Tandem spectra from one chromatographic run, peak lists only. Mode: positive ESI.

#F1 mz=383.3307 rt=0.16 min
mz,intensity
88.113,38
112.923,92
130.935,376
172.978,149
174.921,81
174.926,24
190.992,44
197.132,38
218.911,54
218.948,144
234.979,28
262.906,59
262.940,77
278.975,235
282.168,30
322.964,118
322.991,322
325.278,29
338.180,50
339.002,150
364.996,69
383.332,999

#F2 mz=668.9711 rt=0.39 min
mz,intensity
186.995,226
268.998,792
274.932,62
351.003,131
422.973,96
433.004,185
586.968,45
668.969,999

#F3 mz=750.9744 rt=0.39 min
mz,intensity
186.993,515
269.000,999
422.974,32
432.999,597
514.926,105
514.982,35
515.005,175
515.026,70
586.963,112
668.975,60
750.971,795

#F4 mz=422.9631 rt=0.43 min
mz,intensity
104.993,140
128.951,5
186.996,239
258.953,73
340.965,25
363.068,35
422.963,999

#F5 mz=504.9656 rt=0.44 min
mz,intensity
128.956,179
186.999,36
204.922,38
268.950,173
269.003,216
398.893,999
487.186,174

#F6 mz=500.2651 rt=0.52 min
mz,intensity
105.073,172
114.090,213
260.005,231
387.184,408
440.029,151
483.353,701
500.270,999

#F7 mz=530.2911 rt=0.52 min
mz,intensity
100.114,571
143.151,577
143.160,79
144.105,158
144.115,158
297.136,113
305.229,115
410.154,400
470.183,999

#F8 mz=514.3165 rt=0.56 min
mz,intensity
55.057,5
83.087,12
100.113,137
119.087,58
135.082,13
281.138,13
415.211,130
514.317,999

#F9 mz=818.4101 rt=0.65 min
mz,intensity
119.086,97
387.171,96
387.188,122
404.201,105
415.214,999
432.238,351
668.126,37
818.409,266

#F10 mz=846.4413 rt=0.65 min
mz,intensity
119.086,102
135.081,26
281.139,53
415.211,999
432.240,456
460.270,28
846.441,311

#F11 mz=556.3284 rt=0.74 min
mz,intensity
83.084,14
100.115,145
119.086,154
133.082,18
230.248,46
323.150,82
371.237,118
457.212,294
556.322,999

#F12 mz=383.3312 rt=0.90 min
mz,intensity
112.928,38
130.933,144
150.070,26
154.938,62
158.904,36
172.952,56
172.977,201
174.928,87
200.948,50
216.968,55
218.947,74
220.968,32
256.992,80
260.933,23
260.957,34
261.121,34
262.894,35
278.976,157
322.968,26
322.991,195
339.008,65
383.336,999

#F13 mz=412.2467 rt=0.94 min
mz,intensity
83.087,61
100.113,999
323.265,51
349.932,80
412.249,664

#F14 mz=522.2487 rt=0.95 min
mz,intensity
105.071,543
119.052,716
265.106,207
265.116,310
385.158,374
385.174,374
399.142,254
505.207,999

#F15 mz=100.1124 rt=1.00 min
mz,intensity
53.042,41
55.057,999
83.087,745
100.114,823

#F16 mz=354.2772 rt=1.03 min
mz,intensity
88.078,129
88.113,999
98.985,77
211.111,57
267.173,78
354.277,514

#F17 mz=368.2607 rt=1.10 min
mz,intensity
98.989,156
100.115,78
101.109,227
102.128,999

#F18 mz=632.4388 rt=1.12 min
mz,intensity
100.113,158
155.050,43
211.108,24
265.113,44
267.169,108
267.188,24
366.151,23
366.277,999
399.179,40
533.269,62
597.382,29
632.443,174

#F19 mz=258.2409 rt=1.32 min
mz,intensity
98.977,666
100.113,188
157.013,157
230.249,999
241.139,487

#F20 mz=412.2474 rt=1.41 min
mz,intensity
100.114,877
412.247,999

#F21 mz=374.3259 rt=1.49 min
mz,intensity
59.063,13
98.984,85
129.091,262
253.001,136
253.995,27
271.934,176
291.194,117
313.979,60
339.187,126
374.323,999

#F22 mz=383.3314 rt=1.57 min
mz,intensity
59.062,72
81.080,34
100.115,125
112.918,60
130.933,313
157.099,23
172.980,295
216.970,110
218.904,101
218.950,221
256.973,90
260.965,181
322.978,56
323.003,224
323.020,34
323.228,336
383.328,999

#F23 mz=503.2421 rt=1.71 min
mz,intensity
105.070,122
119.083,154
338.970,82
423.390,31
503.236,999

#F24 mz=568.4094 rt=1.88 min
mz,intensity
104.107,26
184.073,139
492.346,68
510.357,999
568.408,113

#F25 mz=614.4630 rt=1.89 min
mz,intensity
83.092,21
100.113,151
104.106,42
203.007,30
327.294,67
429.241,23
451.218,342
473.265,444
532.337,952
552.290,65
554.303,47
554.322,96
597.444,55
614.460,999

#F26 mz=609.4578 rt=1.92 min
mz,intensity
104.108,52
162.947,25
184.074,63
236.985,24
433.202,21
434.207,40
445.208,30
446.208,31
490.231,29
492.346,67
493.277,90
510.356,999
549.308,150

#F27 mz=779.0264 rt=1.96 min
mz,intensity
104.112,141
457.280,139
473.265,791
516.350,305
516.362,600
532.328,809
532.350,999
716.328,93
779.027,725

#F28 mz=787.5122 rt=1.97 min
mz,intensity
104.109,37
473.269,291
474.270,83
532.339,999
533.342,451
645.275,40
727.271,46
727.298,21
787.521,340

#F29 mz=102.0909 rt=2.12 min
mz,intensity
58.070,47
60.047,941
60.068,20
60.084,96
74.098,71
102.094,999

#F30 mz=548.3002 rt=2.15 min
mz,intensity
119.084,412
133.067,167
235.152,144
263.122,34
263.131,56
397.197,76
411.170,106
531.281,999
548.299,216

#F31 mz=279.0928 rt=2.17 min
mz,intensity
98.977,852
149.024,473
158.997,668
159.032,412
171.033,193
201.050,497
205.090,53
219.010,82
219.055,573
219.091,273
279.093,999

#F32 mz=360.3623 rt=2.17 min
mz,intensity
100.111,62
105.032,246
156.963,116
163.073,999
163.088,152
214.955,180
256.964,49
258.955,347
268.301,403
343.108,171
343.153,969

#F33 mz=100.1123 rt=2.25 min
mz,intensity
53.042,36
55.058,999
83.087,764
100.114,762

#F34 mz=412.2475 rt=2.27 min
mz,intensity
83.084,21
100.113,999
412.247,990

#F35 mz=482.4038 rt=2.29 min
mz,intensity
89.058,107
100.110,182
133.081,92
281.052,38
283.054,402
283.177,364
297.075,118
299.082,79
357.079,226
359.958,173
465.130,392
465.365,441
465.400,147
482.398,999

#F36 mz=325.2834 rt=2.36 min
mz,intensity
59.062,304
88.115,999
100.118,396
180.176,133
208.179,571
220.970,588
223.108,740
280.102,331
308.269,174

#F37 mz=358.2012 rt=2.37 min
mz,intensity
65.038,22
152.065,33
165.076,26
196.918,47
233.031,21
247.053,21
256.965,450
298.946,61
321.929,24
341.092,999
358.203,207

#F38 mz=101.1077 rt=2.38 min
mz,intensity
55.058,213
55.070,54
56.061,425
59.062,179
59.069,70
84.089,390
101.111,999

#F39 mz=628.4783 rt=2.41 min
mz,intensity
100.112,136
177.109,11
285.287,13
568.336,19
611.479,59
628.484,999

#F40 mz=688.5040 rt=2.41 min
mz,intensity
125.092,14
171.101,51
227.121,25
227.134,79
397.217,310
415.232,240
483.367,266
503.287,28
503.307,54
503.326,15
653.457,657
669.377,32
671.476,168
671.497,36
688.513,999

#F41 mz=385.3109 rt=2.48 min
mz,intensity
59.063,540
81.068,77
109.099,19
135.110,147
158.918,45
176.933,48
205.013,77
236.984,83
247.240,297
264.957,176
324.942,341
324.986,162
325.002,32
357.318,68
385.316,999

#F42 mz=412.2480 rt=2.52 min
mz,intensity
100.112,588
274.937,163
325.287,76
412.252,999

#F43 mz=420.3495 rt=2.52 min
mz,intensity
214.959,64
238.956,34
247.248,207
284.968,74
298.027,114
313.008,298
325.045,264
355.078,124
385.314,999
385.346,129
403.328,132

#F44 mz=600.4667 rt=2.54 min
mz,intensity
100.112,15
133.092,104
415.260,184
600.458,999

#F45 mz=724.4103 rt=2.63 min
mz,intensity
88.078,51
88.114,159
637.304,16
724.410,999

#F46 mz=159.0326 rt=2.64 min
mz,intensity
54.987,236
54.995,87
71.955,104
75.057,35
98.976,999

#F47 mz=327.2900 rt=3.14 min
mz,intensity
57.080,56
67.055,27
80.973,22
98.984,241
152.060,110
153.067,51
174.991,275
215.021,97
228.090,38
251.001,125
251.055,13
327.290,999

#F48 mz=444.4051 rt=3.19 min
mz,intensity
55.055,20
83.086,37
100.111,642
199.072,80
309.207,311
309.223,112
310.216,999
315.172,101
384.243,27
384.257,203
399.249,114
444.405,805

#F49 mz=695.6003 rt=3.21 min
mz,intensity
351.308,999
571.226,21
580.540,443
695.600,151

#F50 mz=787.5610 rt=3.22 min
mz,intensity
309.210,260
383.242,89
401.275,32
443.263,999
475.299,23
635.494,121
653.509,136
727.532,450

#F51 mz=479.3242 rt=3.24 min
mz,intensity
59.064,140
88.078,25
88.114,133
89.113,41
252.966,9
257.003,9
309.219,29
417.006,22
462.238,12
479.329,999

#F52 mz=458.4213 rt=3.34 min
mz,intensity
88.078,179
88.113,580
100.111,53
324.186,95
458.420,999

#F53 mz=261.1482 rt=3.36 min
mz,intensity
54.989,54
88.076,23
98.976,999
99.983,268
140.002,108
141.003,202
141.014,58
158.999,92
159.041,61
159.975,62
159.988,31
160.000,177
160.037,400
177.077,65
220.040,144

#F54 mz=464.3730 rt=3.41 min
mz,intensity
59.064,94
74.097,999
207.029,88
223.068,182
283.905,309
341.019,451
343.019,226
379.234,119
429.066,379

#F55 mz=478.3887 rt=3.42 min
mz,intensity
70.069,40
88.077,408
88.114,999
313.993,34
391.288,68
395.246,28

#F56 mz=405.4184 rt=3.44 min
mz,intensity
59.063,25
138.949,22
237.237,14
241.021,78
322.210,74
405.424,999

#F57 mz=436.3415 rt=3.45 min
mz,intensity
88.115,18
149.024,390
167.039,96
213.930,67
227.948,29
261.143,20
261.159,20
271.945,21
271.974,176
273.936,42
279.155,37
353.159,24
376.019,104
391.285,594
401.241,38
419.311,13
419.331,13
436.341,999

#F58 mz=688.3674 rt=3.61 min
mz,intensity
105.068,25
105.074,34
119.058,18
157.032,31
185.099,56
271.137,121
285.168,145
405.173,66
431.228,434
483.193,36
483.364,72
533.269,57
549.266,278
551.284,673
671.318,159
671.335,392
671.357,74
671.386,21
688.373,999

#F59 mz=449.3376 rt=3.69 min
mz,intensity
59.063,387
222.940,46
282.937,18
284.909,27
389.017,56
389.111,21
449.332,999

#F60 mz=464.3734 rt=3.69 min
mz,intensity
74.098,587
147.066,32
149.025,32
464.370,999

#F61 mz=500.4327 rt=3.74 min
mz,intensity
83.089,158
100.111,999
102.128,44
374.959,252
374.975,168
465.293,375
500.435,971

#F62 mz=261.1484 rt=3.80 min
mz,intensity
71.953,42
98.977,999
99.979,250
139.004,24
139.998,106
140.009,106
141.004,113
141.046,36
158.994,76
159.030,151
159.998,177
160.040,114
200.029,127
201.028,28
201.063,57
220.045,119

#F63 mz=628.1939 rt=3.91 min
mz,intensity
147.065,29
207.033,93
223.065,264
241.069,31
266.998,206
281.052,198
297.087,65
341.016,131
355.071,790
371.100,999
429.086,133
445.120,235
455.003,23
463.854,23
593.152,157
611.151,93
628.198,645

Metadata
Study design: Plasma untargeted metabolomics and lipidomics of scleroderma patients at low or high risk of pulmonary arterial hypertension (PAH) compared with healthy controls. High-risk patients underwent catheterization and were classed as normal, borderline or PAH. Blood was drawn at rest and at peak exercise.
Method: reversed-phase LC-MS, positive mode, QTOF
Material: lipid standards
Run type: standard
Title: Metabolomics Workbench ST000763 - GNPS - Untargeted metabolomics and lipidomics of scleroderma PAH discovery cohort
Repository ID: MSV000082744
